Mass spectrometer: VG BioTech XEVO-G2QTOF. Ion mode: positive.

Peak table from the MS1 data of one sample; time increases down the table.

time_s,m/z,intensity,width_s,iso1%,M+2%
185,112.016,1.2e2,13,-,-
188,308.092,1.9e2,9,-,-
188,353.089,1.4e2,4,-,-
188,356.109,1.4e2,7,-,-
188,354.092,1.3e2,6,-,-
188,965.268,1.3e2,6,-,-
189,365.058,3.9e2,6,-,-
189,776.187,3.4e2,6,70,-
189,167.109,1.7e2,6,-,-
190,406.077,1.5e2,6,-,-
190,795.192,2.9e2,7,65,-
190,129.053,1.6e2,7,-,-
190,354.098,1.2e2,5,-,-
191,613.155,2.0e2,5,-,-
191,664.075,1.3e2,3,-,-
191,355.109,2.2e2,2,-,-
191,154.991,1.4e2,7,-,-
192,414.180,2.2e2,3,-,-
192,517.124,1.2e2,6,-,-
193,127.074,2.2e2,16,-,-
193,290.015,1.5e2,7,-,-
193,409.072,1.2e2,3,-,-
193,182.984,2.8e2,3,-,-
193,288.020,1.3e2,5,-,-
194,169.975,2.5e2,8,-,-
194,368.104,3.5e2,5,-,-
194,319.124,2.7e2,1,-,-
194,709.199,2.3e2,3,-,-
194,179.034,1.3e2,5,-,-
194,169.088,1.2e2,10,-,-
195,171.993,1.5e2,6,-,-
196,408.175,1.4e2,3,-,-
196,448.224,2.3e2,3,-,-
196,456.070,1.7e2,1,-,-
196,112.017,1.6e2,3,-,-
196,442.122,1.5e2,3,-,-
196,416.705,1.2e2,3,-,-
197,183.103,1.2e2,1,-,-
197,169.084,1.2e2,1,-,-
197,325.144,1.9e2,2,-,-
197,154.990,1.8e2,2,-,-
197,199.990,1.6e2,7,-,-
197,127.080,1.5e2,4,-,-
197,457.114,2.2e2,2,-,-
197,307.091,1.5e2,4,-,-
197,89.505,1.2e2,5,-,-
198,148.061,1.9e2,5,-,-
198,128.948,2.9e2,6,-,-
198,158.003,1.9e2,3,-,-
198,289.075,1.6e2,3,-,-
198,395.090,1.3e2,2,-,-
198,374.145,2.0e2,2,-,-
198,451.118,1.2e2,2,-,-
199,110.020,3.6e2,4,-,-
199,202.953,1.9e2,3,-,-
199,165.091,1.6e2,1,-,-
199,171.101,1.5e2,3,-,-
199,130.008,1.3e2,3,-,-
199,147.931,1.3e2,2,-,-
199,355.097,1.9e2,4,-,-
199,167.104,1.3e2,2,-,-
200,186.956,3.3e2,10,-,-
200,375.068,2.8e2,2,-,-
200,225.074,1.4e2,2,-,-
200,157.051,1.9e2,1,-,-
200,199.985,1.5e2,5,-,-
200,102.033,1.2e2,2,-,-
200,127.076,2.0e2,1,-,-
200,391.077,2.9e2,2,-,-
200,128.142,1.7e2,2,-,-
201,148.057,1.7e2,1,-,-
201,171.998,1.3e2,2,-,-
201,307.082,1.3e2,2,-,-
201,392.090,1.2e2,1,-,-
201,183.099,2.0e2,2,-,-
201,139.038,1.5e2,2,-,-
201,375.053,1.4e2,2,-,-
201,949.273,1.2e2,2,-,-
201,149.930,1.2e2,3,-,-
201,199.989,2.8e2,3,-,-
201,158.004,1.3e2,2,-,-
201,130.007,1.2e2,2,-,-
202,377.145,3.5e2,1,-,-
202,182.984,2.7e2,2,-,-
202,359.167,2.0e2,2,-,-
202,113.963,1.8e2,2,-,-
202,169.977,3.4e2,7,-,-
202,186.960,2.0e2,1,-,-
202,197.115,3.6e2,2,-,-
202,112.017,2.1e2,1,-,-
202,758.212,1.4e2,2,-,-
202,175.149,2.6e2,1,-,-
202,757.233,2.3e2,1,-,-
203,171.102,1.8e2,3,-,-
203,308.094,1.5e2,2,-,-
203,125.096,1.3e2,3,-,-
203,173.131,1.7e2,3,-,-
203,393.064,1.2e2,2,-,-
203,167.107,3.0e2,4,-,-
203,427.174,2.8e2,2,-,-
